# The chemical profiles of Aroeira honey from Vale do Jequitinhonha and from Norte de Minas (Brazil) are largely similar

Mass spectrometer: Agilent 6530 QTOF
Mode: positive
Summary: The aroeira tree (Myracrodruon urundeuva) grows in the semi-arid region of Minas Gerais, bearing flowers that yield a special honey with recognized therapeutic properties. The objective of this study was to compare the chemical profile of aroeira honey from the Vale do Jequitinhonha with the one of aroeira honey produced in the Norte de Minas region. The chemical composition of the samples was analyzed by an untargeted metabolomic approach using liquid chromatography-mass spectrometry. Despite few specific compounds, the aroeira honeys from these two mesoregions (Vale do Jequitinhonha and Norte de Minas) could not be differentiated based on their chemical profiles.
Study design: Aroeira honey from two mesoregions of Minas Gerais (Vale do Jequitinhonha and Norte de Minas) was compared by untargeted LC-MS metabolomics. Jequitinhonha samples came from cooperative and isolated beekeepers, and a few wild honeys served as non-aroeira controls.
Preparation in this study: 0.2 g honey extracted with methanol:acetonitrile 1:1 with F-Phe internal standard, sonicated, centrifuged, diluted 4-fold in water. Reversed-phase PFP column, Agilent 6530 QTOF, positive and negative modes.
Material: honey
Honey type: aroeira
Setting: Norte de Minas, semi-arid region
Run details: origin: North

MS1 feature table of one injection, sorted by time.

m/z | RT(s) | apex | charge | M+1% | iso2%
117.057 | 299 | 1.1e3 | - | - | -
329.085 | 300 | 4.3e3 | 1 | 23 | -
103.055 | 300 | 2.4e3 | - | - | -
152.981 | 300 | 1.4e3 | - | - | -
175.920 | 300 | 1.1e3 | - | - | -
161.097 | 300 | 1.0e3 | - | - | -
137.060 | 300 | 3.7e3 | - | - | -
109.065 | 300 | 2.3e3 | - | - | -
365.105 | 300 | 2.0e3 | - | - | -
282.134 | 301 | 3.5e3 | - | - | -
329.172 | 301 | 1.6e3 | - | - | -
140.988 | 301 | 9.8e2 | - | - | -
122.024 | 301 | 1.9e3 | - | - | -
166.959 | 301 | 1.4e3 | - | - | -
204.059 | 301 | 1.2e3 | - | - | -
437.163 | 301 | 1.1e3 | - | - | -
100.933 | 302 | 2.0e3 | - | - | -
315.159 | 302 | 1.4e3 | - | - | -
179.069 | 302 | 1.3e3 | - | - | -
234.149 | 302 | 1.2e3 | - | - | -
393.298 | 303 | 1.9e3 | - | - | -
328.133 | 303 | 1.5e3 | - | - | -
134.942 | 303 | 1.3e3 | - | - | -
295.158 | 304 | 1.7e3 | - | - | -
193.930 | 304 | 1.3e3 | - | - | -
441.801 | 304 | 1.2e3 | - | - | -
111.043 | 304 | 1.1e3 | - | - | -
309.121 | 304 | 9.9e2 | - | - | -
194.119 | 305 | 1.1e3 | - | - | -
248.149 | 305 | 1.8e3 | - | - | -
273.095 | 306 | 3.0e3 | - | - | -
265.022 | 306 | 1.5e3 | - | - | -
122.053 | 306 | 1.0e3 | - | - | -
161.062 | 306 | 2.6e3 | - | - | -
300.144 | 306 | 2.3e3 | - | - | -
276.194 | 306 | 1.6e3 | - | - | -
419.317 | 306 | 1.2e3 | - | - | -
141.002 | 306 | 1.2e3 | - | - | -
316.136 | 307 | 1.5e3 | - | - | -
102.944 | 307 | 1.0e3 | - | - | -
143.034 | 308 | 1.8e3 | - | - | -
353.302 | 308 | 1.6e3 | - | - | -
179.071 | 308 | 1.1e3 | - | - | -
230.141 | 308 | 3.3e3 | - | - | -
381.148 | 309 | 2.2e3 | - | - | -
295.161 | 309 | 1.7e3 | 1 | 29 | -
278.149 | 309 | 1.3e3 | - | - | -
126.950 | 309 | 1.2e3 | - | - | -
126.968 | 309 | 1.5e3 | - | - | -
258.134 | 310 | 3.2e3 | - | - | -
116.069 | 310 | 1.1e3 | - | - | -
109.944 | 310 | 2.1e3 | - | - | -
297.241 | 310 | 1.7e3 | - | - | -
127.072 | 310 | 1.3e3 | - | - | -
149.060 | 312 | 2.0e3 | - | - | -
179.071 | 312 | 1.1e3 | - | - | -
105.034 | 312 | 1.0e3 | - | - | -
196.954 | 313 | 1.0e3 | - | - | -
189.067 | 313 | 2.1e3 | - | - | -
392.288 | 313 | 1.2e3 | - | - | -
229.155 | 314 | 3.2e3 | - | - | -
232.135 | 314 | 3.0e3 | - | - | -
152.981 | 314 | 1.8e3 | - | - | -
506.188 | 314 | 2.3e3 | - | - | -
273.185 | 314 | 1.0e3 | - | - | -
175.920 | 315 | 1.3e3 | - | - | -
456.211 | 316 | 1.2e3 | - | - | -
137.965 | 316 | 1.3e3 | - | - | -
216.122 | 316 | 1.1e3 | - | - | -
296.113 | 317 | 1.7e3 | - | - | -
127.074 | 317 | 1.2e3 | - | - | -
314.124 | 317 | 1.0e3 | - | - | -
150.091 | 318 | 3.6e3 | - | - | -
136.072 | 318 | 1.1e3 | - | - | -
112.995 | 318 | 9.9e2 | - | - | -
203.081 | 319 | 1.3e3 | - | - | -
113.060 | 319 | 1.1e3 | - | - | -
152.903 | 320 | 2.3e3 | - | - | -
175.086 | 320 | 1.7e3 | - | - | -
265.024 | 320 | 1.7e3 | - | - | -
130.065 | 320 | 1.6e3 | - | - | -
279.160 | 320 | 1.6e3 | - | - | -
241.155 | 320 | 2.1e3 | - | - | -
129.102 | 320 | 1.1e3 | - | - | -
167.034 | 321 | 1.7e3 | - | - | -
158.059 | 321 | 1.6e3 | - | - | -
441.297 | 321 | 1.0e3 | - | - | -
382.144 | 321 | 9.8e2 | - | - | -
180.978 | 322 | 1.1e3 | - | - | -
109.101 | 322 | 1.1e3 | - | - | -
181.098 | 323 | 2.8e3 | - | - | -
100.957 | 323 | 1.6e3 | - | - | -
136.062 | 323 | 1.1e3 | - | - | -
122.967 | 323 | 1.8e3 | - | - | -
141.001 | 323 | 1.1e3 | - | - | -
140.959 | 324 | 1.9e3 | - | - | -
148.040 | 324 | 1.1e3 | - | - | -
250.166 | 325 | 3.8e3 | - | - | -
128.050 | 325 | 2.2e3 | - | - | -
178.101 | 325 | 1.1e3 | - | - | -
